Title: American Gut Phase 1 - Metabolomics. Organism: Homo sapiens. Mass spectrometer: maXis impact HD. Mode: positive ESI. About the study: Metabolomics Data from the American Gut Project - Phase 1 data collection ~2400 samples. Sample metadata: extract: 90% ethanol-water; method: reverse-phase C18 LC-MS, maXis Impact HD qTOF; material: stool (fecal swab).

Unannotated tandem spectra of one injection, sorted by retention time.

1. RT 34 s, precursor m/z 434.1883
mass	Abund
158.1052	6.18
159.0668	7.13
163.0256	5.22
164.0480	6.18
164.9320	5.22
169.0977	10.69
176.0851	5.94
206.0358	5.70
227.1628	7.60
231.0782	11.16
232.1055	7.13
249.1553	8.07
265.9029	9.03
282.1353	5.70
287.1025	6.65
289.1725	6.18
307.1377	6.89
343.0928	6.65
352.1061	7.13
355.0453	6.41
374.1747	5.70
392.1842	14.97
392.3191	6.89
396.0976	5.46
408.9729	7.84
426.1442	8.55
432.2167	10.21
434.1906	100.00

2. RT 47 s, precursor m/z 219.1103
mass	Abund
90.0567	45.76
103.0707	10.77
131.0788	11.22
138.9879	8.52
202.0265	9.86
202.1000	12.56
215.0341	16.14
217.1056	100.00
219.1085	68.60

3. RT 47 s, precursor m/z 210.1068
mass	Abund
77.0554	7.31
87.0434	82.32
89.0587	72.17
103.0401	72.17
103.0746	5.90
103.1039	5.06
107.0688	15.17
120.0754	6.18
133.0857	26.12
149.0118	7.31
151.1011	5.90
163.0972	100.00
164.1020	11.24
165.0760	5.06
165.1061	4.78
166.0479	8.99
175.0963	5.62
177.0314	7.87
177.1156	6.46
191.0874	7.87
192.0821	8.99
195.1211	27.54
202.9788	8.99

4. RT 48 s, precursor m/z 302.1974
mass	Abund
84.0795	4.91
95.0494	5.80
102.0854	4.69
106.9467	5.36
140.0660	5.58
145.0484	12.05
159.1196	4.69
162.0736	18.53
163.0191	5.80
177.1194	9.38
184.1759	11.38
194.0033	6.92
202.1086	40.41
212.8549	6.48
219.1361	6.25
220.9140	5.13
221.1656	4.91
233.0349	5.13
241.0598	6.70
246.1336	9.60
255.0444	5.36
260.0848	4.46
280.8711	4.46
282.0678	13.17
282.1047	7.81
283.0731	9.15
284.1817	5.80
302.1971	100.00

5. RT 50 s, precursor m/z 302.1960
mass	Abund
81.0710	4.70
99.0434	4.11
119.0750	3.82
132.1049	3.52
136.0346	4.55
144.0631	3.82
145.0489	13.81
153.0419	4.41
163.0320	3.67
165.0175	4.41
171.0665	4.55
173.0579	4.55
176.9238	4.26
181.0886	3.82
182.0802	5.58
202.1097	48.32
212.0624	4.70
215.1373	5.14
242.0402	6.46
247.1291	3.67
254.8550	3.52
261.0132	5.73
263.8979	3.96
269.9968	5.73
273.0650	4.55
279.1429	6.46
289.9290	4.26
302.1950	100.00

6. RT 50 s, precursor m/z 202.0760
mass	Abund
82.0739	17.13
88.0391	27.61
115.9772	24.75
132.9689	23.81
144.9587	18.09
155.1109	18.09
155.9743	20.95
174.1845	24.75
182.9638	17.13
183.1214	26.67
184.9772	30.47
187.1022	22.85
202.0800	100.00

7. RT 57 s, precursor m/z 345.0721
mass	Abund
142.9407	4.02
154.9406	5.15
166.0493	4.98
175.9655	5.30
179.0569	6.43
192.0008	4.82
207.0587	15.43
218.8635	4.34
224.0443	4.34
235.0527	32.64
248.0494	4.18
263.0454	58.06
264.0505	8.20
265.0633	8.52
273.1320	4.18
279.0187	4.02
281.0466	4.98
281.1797	5.15
284.2027	4.34
291.0425	38.92
309.0511	56.10
310.0516	4.66
323.0553	7.56
324.0027	4.18
327.0605	51.27
328.0614	11.58
328.0927	5.79
345.0735	100.00

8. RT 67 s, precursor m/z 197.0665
mass	Abund
111.0903	7.03
113.9601	7.67
131.9582	6.39
140.0435	29.71
151.0753	8.95
152.9522	9.91
156.9749	10.86
161.0931	7.35
177.8676	7.35
182.0450	18.53
190.9694	13.10
197.0689	100.00

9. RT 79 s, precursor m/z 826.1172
mass	Abund
118.0667	10.61
128.0482	8.22
149.9534	10.96
185.9593	8.22
188.0637	12.33
195.0021	7.53
205.0998	21.92
206.0919	8.56
287.9146	7.88
299.8629	8.22
310.9946	7.53
329.9598	8.91
333.9560	9.59
403.9991	7.53
421.0388	9.25
455.9895	8.91
461.9825	9.59
551.5438	8.91
557.9650	11.30
558.0148	8.91
580.1489	7.53
622.0327	100.00
623.0248	16.44
630.7967	9.25
652.9069	9.25
684.6177	9.25
721.0707	7.53
760.9479	7.53

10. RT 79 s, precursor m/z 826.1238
mass	Abund
118.0614	9.68
127.0336	8.71
146.0628	8.71
159.0924	11.29
161.0332	8.71
188.0669	23.23
205.1000	13.87
208.1078	11.61
232.9230	8.39
265.0130	8.39
331.9548	9.03
352.9320	9.68
373.9666	9.68
419.9328	8.71
441.5272	10.64
477.9848	10.32
499.0885	10.64
507.7888	8.71
510.8453	14.20
540.0035	12.90
588.4623	9.68
621.6616	11.94
622.0281	100.00
623.0256	23.55
631.0295	10.64
665.0158	12.26
685.2026	11.94
728.1876	10.32

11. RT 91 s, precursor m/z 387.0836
mass	Abund
80.9499	7.73
89.0621	6.47
170.0474	5.43
200.9539	5.64
208.0582	5.64
222.0446	7.51
233.0687	5.01
235.0503	8.35
263.0458	29.22
268.0016	5.64
273.9413	5.43
289.0619	15.03
290.0724	5.84
291.0346	14.20
292.0416	5.01
309.0454	5.22
314.8689	5.01
333.0543	21.72
334.0547	15.66
340.0196	5.43
341.3760	7.31
351.0601	81.01
352.0528	9.60
369.0696	100.00
370.0811	14.61
371.0774	7.10
385.1151	6.68
387.0855	80.57

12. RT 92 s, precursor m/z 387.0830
mass	Abund
88.0190	5.98
113.9634	5.98
180.0650	6.73
205.0886	11.97
207.0567	7.48
225.0409	6.48
235.0707	6.48
243.9951	6.23
250.0321	8.23
263.0457	31.42
267.0492	6.48
277.0636	6.73
289.0550	5.98
291.0425	21.45
295.0397	6.48
307.0730	6.73
309.0435	9.48
333.0468	33.18
334.0468	11.72
351.0630	100.00
352.0604	17.70
353.0629	12.47
369.0684	89.01
370.0305	9.48
370.0773	16.71
377.9902	5.98
385.1414	6.48
387.0827	74.56

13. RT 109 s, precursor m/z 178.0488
mass	Abund
84.9584	13.12
91.0532	16.24
108.0429	15.00
114.9460	29.99
119.0491	39.98
130.9989	19.38
135.9462	12.50
136.0373	18.12
150.0137	14.37
150.9783	21.25
178.0483	100.00

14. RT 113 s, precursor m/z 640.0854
mass	Abund
134.0611	7.36
175.9960	4.17
178.0515	9.57
179.0604	4.54
196.0610	7.48
205.9918	4.91
218.0478	6.01
224.0015	7.36
267.9838	7.73
271.9839	6.01
296.0002	4.17
308.1313	4.17
338.9986	4.66
340.0146	6.50
370.9860	4.66
377.9515	4.42
383.0368	29.20
401.0395	10.68
427.0226	10.06
442.0869	5.03
444.0283	39.38
445.0344	100.00
446.0336	18.65
449.0327	6.63
463.0450	25.39
464.0404	5.15
465.0443	4.66
637.2349	4.17

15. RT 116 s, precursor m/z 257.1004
mass	Abund
96.0863	7.17
166.0521	5.79
178.0539	5.79
179.1441	5.79
187.1712	9.64
207.0639	10.47
210.0058	7.44
211.1155	4.96
228.1688	8.26
232.0264	10.47
238.0611	6.88
239.1492	4.68
241.1754	7.71
257.0985	100.00

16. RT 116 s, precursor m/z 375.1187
mass	Abund
128.0706	8.10
131.0009	10.90
132.0806	6.23
184.0647	7.79
196.0612	9.03
221.0128	7.48
223.0927	8.72
226.0671	6.54
227.1995	4.98
237.0664	6.54
239.0801	8.41
251.0807	9.66
267.0799	10.59
282.0959	9.34
285.0891	6.85
286.1351	5.61
312.1025	9.03
312.8868	5.61
313.1884	9.97
321.0880	5.29
321.1647	6.85
326.9084	8.10
341.1476	6.54
350.0019	6.54
357.0797	8.10
357.1046	12.77
358.1162	5.61
375.1214	100.00

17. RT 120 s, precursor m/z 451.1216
mass	Abund
125.0966	6.91
135.1121	8.71
136.9015	10.51
161.0326	8.11
173.0434	8.41
179.0848	6.01
181.0943	6.30
195.0574	7.21
195.9996	6.60
198.0205	10.51
215.1085	10.21
219.1375	9.61
228.0602	6.91
232.1152	7.51
233.0772	8.11
239.0805	8.11
262.7975	8.71
265.0626	10.51
271.1078	9.01
272.8545	7.51
331.1763	7.81
351.1624	7.21
371.1391	6.91
389.9600	6.60
395.0800	6.30
418.1003	7.51
449.1908	9.61
451.1231	100.00

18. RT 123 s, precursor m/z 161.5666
mass	Abund
100.9918	8.35
104.0315	7.16
113.0375	10.74
115.9822	8.95
119.0046	8.95
124.9913	8.65
126.0438	59.98
128.0421	7.76
135.0515	36.42
137.0135	6.27
137.0459	7.46
139.0528	100.00
145.0168	13.13
146.8723	11.04
148.0576	67.44

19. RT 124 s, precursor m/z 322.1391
mass	Abund
261.1328	5.20
262.1349	11.98
263.1348	2.80
319.1353	4.44
320.1403	100.00
322.1423	2.87

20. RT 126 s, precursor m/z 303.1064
mass	Abund
157.0887	13.56
176.9688	11.30
189.9299	11.30
199.0059	9.89
209.0756	5.08
231.0392	6.78
239.0255	6.21
241.1040	7.06
244.0940	6.78
250.0672	5.93
252.9988	5.65
253.0487	7.34
257.1338	6.21
261.0584	9.61
265.0627	7.91
269.0999	8.47
279.9873	6.49
281.0445	8.76
282.2697	11.58
283.0322	5.65
283.0738	14.12
284.0707	7.34
285.1443	9.32
286.0083	8.19
286.0795	6.21
293.1133	7.34
301.0843	20.90
303.1062	100.00

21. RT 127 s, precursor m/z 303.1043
mass	Abund
110.0792	12.35
163.0230	10.42
165.0909	9.65
169.0794	11.97
170.8924	7.34
174.0980	12.35
178.1084	10.81
192.0985	11.58
194.1196	12.35
209.0767	8.50
213.1069	15.83
220.9876	11.97
236.9592	16.60
246.0351	12.35
253.0580	16.21
266.0925	16.99
271.9948	8.50
278.0161	14.67
281.0438	8.11
283.0538	8.88
283.0836	14.67
283.1191	19.30
284.0393	14.67
284.0713	9.27
299.0481	9.65
301.0747	13.90
301.1806	7.34
303.1032	100.00

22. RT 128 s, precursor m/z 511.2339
mass	Abund
131.0787	15.05
145.0931	6.82
180.0772	7.67
182.0975	8.81
193.1168	9.38
221.1165	7.95
234.0916	7.39
235.0828	7.10
271.0868	9.09
275.0936	9.09
277.8797	9.09
293.1069	9.94
299.0548	8.52
308.0962	13.07
310.1084	8.24
315.1386	8.81
341.0552	7.95
349.1848	30.69
373.8588	9.94
375.2137	7.67
436.0644	7.10
437.0037	8.24
453.8716	12.78
493.2079	7.10
501.9756	8.81
506.1068	9.66
509.2292	12.21
511.2351	100.00

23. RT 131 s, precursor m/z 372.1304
mass	Abund
87.0412	13.07
132.0456	8.17
146.0249	9.15
157.0380	5.55
160.0410	21.90
164.0336	6.86
176.0382	12.74
178.0521	20.09
186.0535	14.38
202.0542	10.95
202.0825	5.88
204.0285	11.93
216.0284	6.54
216.0653	8.98
218.0428	6.21
230.0418	8.33
234.0379	7.19
234.0744	5.88
236.0549	14.05
242.0412	7.03
250.0715	7.84
254.0960	16.50
260.0544	6.21
260.1057	5.88
295.0997	5.55
336.1992	6.21
354.1334	10.95
372.1288	100.00

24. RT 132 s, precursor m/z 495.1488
mass	Abund
123.0807	3.94
124.1200	3.15
143.0666	3.15
175.1543	4.33
195.0591	6.17
203.0699	3.54
242.0188	3.28
248.9646	3.15
259.1183	3.54
261.0349	3.81
300.0188	3.81
305.1223	3.94
319.0379	4.20
336.1963	4.20
340.0207	3.67
347.1689	4.33
353.1002	3.28
375.1974	19.56
389.0645	4.72
413.0484	4.33
447.2751	3.67
451.0757	3.54
459.1092	3.15
461.9697	3.41
475.2227	3.28
493.1262	4.46
493.2299	6.30
495.1475	100.00

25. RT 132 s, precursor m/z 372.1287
mass	Abund
103.0402	12.34
129.0564	9.95
132.0465	9.31
148.0446	11.69
155.0756	8.87
160.0394	17.75
164.0337	11.47
176.0331	13.21
196.0596	10.17
202.0482	17.97
204.0315	11.69
212.0526	8.66
219.0499	10.39
232.0624	14.07
234.0753	15.15
236.0549	26.20
248.0524	12.99
250.0751	10.39
252.0861	8.87
258.0780	27.49
273.3167	8.87
276.0945	8.87
294.1013	9.95
336.1119	18.84
354.1054	12.99
355.0934	16.66
370.3160	10.39
372.1280	100.00

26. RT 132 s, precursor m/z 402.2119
mass	Abund
84.0823	7.92
104.9321	4.53
115.9569	4.53
116.9695	5.28
123.1166	11.32
129.0896	4.53
134.0328	5.47
140.9967	4.53
145.0483	11.70
146.0252	4.53
162.0752	15.84
164.0366	4.90
169.0763	5.28
202.1058	92.29
203.1133	7.55
214.0403	4.53
254.0695	6.04
255.1061	5.28
274.0785	9.06
279.0740	4.72
287.9489	4.90
294.1165	5.28
317.9844	4.90
325.9900	6.79
364.2080	4.72
365.1080	7.92
385.1241	5.09
402.2120	100.00

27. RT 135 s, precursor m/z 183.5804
mass	Abund
97.9685	17.27
100.0313	3.61
113.0241	4.96
113.0377	7.81
113.9620	7.66
117.9805	3.00
126.0421	24.63
131.9708	2.85
137.0077	3.91
137.9600	4.66
139.0502	40.69
145.0189	4.81
146.0747	5.71
148.0188	3.61
148.0558	32.30
148.9507	4.36
149.0542	4.81
152.0598	5.11
159.9704	22.54
161.0651	100.00
162.0684	3.15
163.0284	35.31
164.0338	5.56
174.0749	5.41
179.9944	3.61
181.0319	6.61

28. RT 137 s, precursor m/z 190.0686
mass	Abund
121.9717	4.47
129.0888	7.23
139.0526	4.47
139.9832	4.25
146.0440	5.32
148.0611	12.34
150.0925	4.04
152.0567	5.32
159.0321	5.96
161.0636	49.78
178.0020	4.25
190.0665	100.00

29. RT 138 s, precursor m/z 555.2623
mass	Abund
117.0737	1.48
122.0584	1.12
135.0885	1.30
163.0927	1.52
175.0897	1.43
178.1140	1.43
238.0842	1.52
251.1159	1.16
269.0423	1.12
312.0265	1.43
327.2076	1.30
374.2346	1.52
377.0943	2.15
393.1606	1.21
393.2090	25.42
394.2240	5.59
398.1081	1.43
414.1615	1.88
479.1164	1.16
483.6553	1.79
496.1336	1.39
515.9706	1.30
527.1331	1.16
533.8931	1.16
539.1914	1.16
552.2552	1.21
553.1943	19.32
555.2623	100.00

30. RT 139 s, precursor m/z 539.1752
mass	Abund
125.0050	2.62
142.9432	7.17
195.1373	3.30
227.0335	2.71
234.0742	3.68
250.0716	2.23
261.0752	2.23
267.0859	2.52
296.0964	3.59
306.0472	3.10
325.1167	2.91
334.1258	3.88
371.1605	4.26
375.1811	2.33
384.2305	3.00
391.1817	3.20
411.1028	2.62
419.2240	16.19
420.2298	5.43
428.3330	3.30
439.2465	2.62
483.0788	2.81
501.3220	2.81
508.3055	3.68
523.1372	3.49
536.2478	2.52
537.1901	2.42
539.1755	100.00

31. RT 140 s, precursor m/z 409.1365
mass	Abund
81.0692	2.16
97.0326	2.10
134.0971	1.81
146.0255	5.32
187.0509	7.07
199.1014	2.92
200.0969	2.10
211.0921	1.99
227.0931	3.16
233.0714	1.75
238.1126	2.05
244.8517	2.34
255.0886	2.16
257.1053	6.20
285.0921	2.28
301.0925	22.39
302.0932	5.90
319.1066	5.84
354.9772	2.34
373.1098	1.87
391.1239	42.72
391.3021	2.05
392.1256	9.88
393.1658	1.87
407.0724	2.05
407.1443	2.81
407.1857	8.42
409.1353	100.00

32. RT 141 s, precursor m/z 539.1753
mass	Abund
107.0725	1.95
129.1008	2.09
142.0546	2.71
176.9686	2.09
195.0585	2.85
209.0905	2.37
244.1318	1.95
272.1381	2.02
287.1403	2.99
294.1544	2.37
322.0476	1.88
327.1419	4.17
341.0256	1.95
358.1714	2.71
380.1606	2.02
397.0637	1.88
419.2263	18.15
420.2278	4.80
430.2135	2.22
432.0177	2.09
439.2476	3.13
454.0571	2.09
471.5744	2.78
504.0933	2.22
532.9595	2.43
537.1127	2.02
537.1895	3.82
539.1746	100.00

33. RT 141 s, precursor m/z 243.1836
mass	Abund
81.0717	10.39
84.0644	3.90
84.0792	5.01
97.0653	3.15
102.0920	72.90
113.0571	5.75
123.1148	3.52
124.1159	5.94
128.1093	12.24
138.0507	7.98
165.0317	3.34
166.0867	5.94
184.9885	3.52
189.0901	4.45
197.0534	4.82
214.0032	3.71
243.1862	100.00

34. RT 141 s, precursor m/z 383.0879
mass	Abund
102.0540	5.48
116.0695	5.48
132.1031	8.04
136.0777	8.04
147.0629	4.57
152.0434	7.13
168.0202	5.67
168.9691	4.93
182.0302	5.67
183.0562	15.72
199.0485	10.42
207.0769	5.12
258.1042	4.57
273.0688	4.57
279.0822	5.12
307.0012	5.12
319.0757	26.88
321.1261	4.75
347.0692	72.95
347.1521	5.12
347.9971	4.57
348.0712	10.05
349.0682	6.22
365.0760	87.74
366.0793	20.84
369.0273	4.75
381.1269	5.12
383.0865	100.00

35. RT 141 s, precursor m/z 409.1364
mass	Abund
121.1007	2.11
144.0355	2.05
187.0499	4.51
189.1273	1.99
217.0613	2.70
218.0615	2.05
226.0563	2.11
230.1064	1.99
237.2747	2.35
239.8466	2.11
256.0933	2.29
257.1037	3.81
267.0883	2.46
274.1057	2.93
301.0951	17.18
301.1499	2.40
307.1182	2.23
319.0967	5.10
321.0942	2.23
329.0729	2.29
363.7344	2.29
384.6538	2.35
391.1273	36.87
392.1252	7.27
393.1298	3.11
407.1908	48.88
407.2855	2.29
409.1372	100.00

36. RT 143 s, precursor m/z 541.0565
mass	Abund
108.0445	3.06
156.0116	55.76
157.0149	3.62
271.0320	100.00
272.0339	12.87
273.0275	8.18

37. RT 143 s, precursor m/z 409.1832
mass	Abund
125.0762	1.18
237.9627	1.21
249.2875	1.34
251.0863	1.28
275.1064	1.31
301.0929	6.67
303.1134	1.53
363.1760	1.88
374.1297	1.21
386.1966	1.18
391.1186	7.18
392.0932	1.31
392.1302	2.84
393.0974	1.21
407.1889	58.15
409.1837	100.00

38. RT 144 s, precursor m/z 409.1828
mass	Abund
349.1844	9.81
391.1302	2.06
407.1889	100.00
409.1842	46.02

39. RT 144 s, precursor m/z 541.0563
mass	Abund
108.0440	2.00
116.0261	2.38
156.0114	49.63
157.0174	4.82
271.0318	100.00
272.0367	12.74
273.0294	7.57

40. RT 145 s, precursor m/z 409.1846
mass	Abund
349.1842	13.21
350.1882	2.09
407.1888	100.00
409.1873	11.38

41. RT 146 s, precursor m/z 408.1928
mass	Abund
301.0952	2.65
349.1846	58.16
350.1862	9.50
391.1265	2.61
408.1925	100.00

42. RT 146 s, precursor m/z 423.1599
mass	Abund
159.0379	5.40
186.1168	3.42
188.0032	3.01
189.0437	4.98
205.0291	3.01
208.0917	3.11
211.0069	3.42
233.0685	4.25
239.0817	3.74
247.0748	4.46
251.0839	5.19
256.1948	4.25
268.3151	3.53
278.0884	3.42
299.1372	3.11
321.1212	6.64
329.0022	3.11
339.1339	3.11
363.1620	16.28
364.0819	3.01
364.1659	6.33
375.1569	3.53
377.1464	4.05
387.1920	3.32
413.7361	3.53
420.3977	3.94
421.1698	95.56
423.1608	100.00

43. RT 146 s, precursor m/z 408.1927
mass	Abund
187.0510	2.52
301.0944	5.45
349.1837	50.89
350.1852	7.95
391.1292	7.50
408.1914	100.00

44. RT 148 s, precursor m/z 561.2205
mass	Abund
89.0606	6.28
133.0881	12.09
135.0957	6.05
165.0195	6.05
180.0700	7.67
211.0324	8.61
217.0833	6.51
283.0608	5.58
323.1337	8.14
354.1162	11.86
367.2144	5.58
380.0147	7.44
410.4665	5.81
441.0934	6.05
451.1198	9.07
467.1448	5.81
481.1830	5.81
481.2615	100.00
482.2609	29.54
483.2670	11.16
501.0517	9.07
504.5139	6.28
514.1995	6.05
524.1316	9.30
532.4196	6.98
547.1714	6.05
558.2426	6.51
559.2457	5.81

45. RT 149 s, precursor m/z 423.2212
mass	Abund
125.0579	3.67
133.0851	3.82
143.1223	5.81
191.0585	7.95
207.0565	3.82
210.0093	4.28
227.2022	7.03
236.0375	6.42
250.0252	3.67
254.0413	13.92
255.0412	3.98
271.0753	3.82
301.0981	4.43
306.1522	4.43
311.0729	4.74
317.0740	3.67
363.1453	5.81
363.1842	4.43
364.1751	3.82
369.0504	5.96
369.8877	4.13
371.7200	5.20
403.8748	5.51
407.1043	3.82
413.4211	4.13
421.1717	44.34
421.7014	4.43
423.2193	100.00

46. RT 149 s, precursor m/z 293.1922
mass	Abund
81.0772	12.12
85.0672	8.08
102.0892	44.78
113.9860	10.10
123.1186	48.49
124.1222	10.44
128.0726	7.75
135.0425	8.75
143.0935	24.91
144.0636	9.09
145.0470	10.10
156.9352	9.43
162.0815	10.77
170.0764	7.75
193.1399	82.81
202.1052	61.96
204.1147	10.10
206.0928	12.79
223.0767	8.42
227.1091	10.77
228.1008	10.44
243.1454	23.90
269.0787	13.13
274.1567	10.10
276.0472	9.43
283.1157	9.43
284.9195	10.77
293.1910	100.00

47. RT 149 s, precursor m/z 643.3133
mass	Abund
133.0869	4.53
195.1134	2.76
196.0444	3.54
243.0841	3.65
286.0711	2.99
298.0743	2.88
303.1143	2.88
320.0500	2.88
331.0774	3.87
337.9756	4.87
349.0950	3.43
371.0758	3.76
375.2084	2.88
393.1968	4.43
437.2387	5.20
468.4513	3.32
481.2675	32.42
482.2672	8.85
493.0630	4.32
545.2844	2.76
598.7026	3.54
604.1714	3.32
625.2757	3.43
640.3303	10.06
641.1342	2.76
641.2455	19.80
641.3262	8.96
643.3119	100.00

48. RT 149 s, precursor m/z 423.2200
mass	Abund
124.0750	6.32
187.0768	11.51
209.0980	4.97
211.9772	6.09
218.1003	5.42
238.0658	6.09
254.0480	9.25
258.1095	5.87
259.1202	5.19
263.0802	8.58
272.0541	7.67
276.1382	5.19
309.1004	5.87
315.0143	5.19
316.0000	5.42
325.0766	5.42
345.0286	7.45
346.9556	6.77
357.1699	6.09
361.0752	5.87
376.4468	6.32
378.1892	6.32
389.0741	10.16
403.0897	9.25
421.1030	15.80
421.1661	33.64
421.2036	10.83
423.2189	100.00

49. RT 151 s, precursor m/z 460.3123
mass	Abund
88.0488	2.17
89.0588	9.13
90.0613	2.39
104.0442	2.83
107.0848	2.03
133.0857	10.14
149.0405	2.25
177.1122	8.40
179.0010	3.41
185.9576	2.03
190.9691	2.03
193.0635	3.55
197.1006	3.04
216.0281	2.32
229.0999	2.03
246.0752	2.10
254.0609	2.39
265.1623	4.06
283.1783	2.39
303.1868	2.25
415.2504	35.57
416.2567	6.09
417.1824	2.68
429.1019	2.68
439.2133	6.52
443.2213	2.75
446.1408	2.10
460.3134	100.00

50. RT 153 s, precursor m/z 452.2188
mass	Abund
393.2102	57.14
394.2161	10.04
395.2164	2.99
452.2188	100.00

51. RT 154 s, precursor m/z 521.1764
mass	Abund
87.0475	3.56
133.0836	5.73
147.9992	4.24
179.0628	3.56
203.0458	3.90
207.0546	8.83
231.0843	3.44
235.0477	21.22
247.0473	7.34
263.0495	26.27
264.0486	10.78
290.0334	5.62
291.0417	26.61
292.0415	12.61
309.0066	4.36
309.0490	83.84
310.0499	13.42
327.0559	7.34
328.0641	6.19
335.0664	3.90
339.1160	4.13
397.2528	4.24
478.1051	3.78
485.1534	11.13
503.1274	5.39
503.2707	4.24
518.1861	3.67
521.1777	100.00
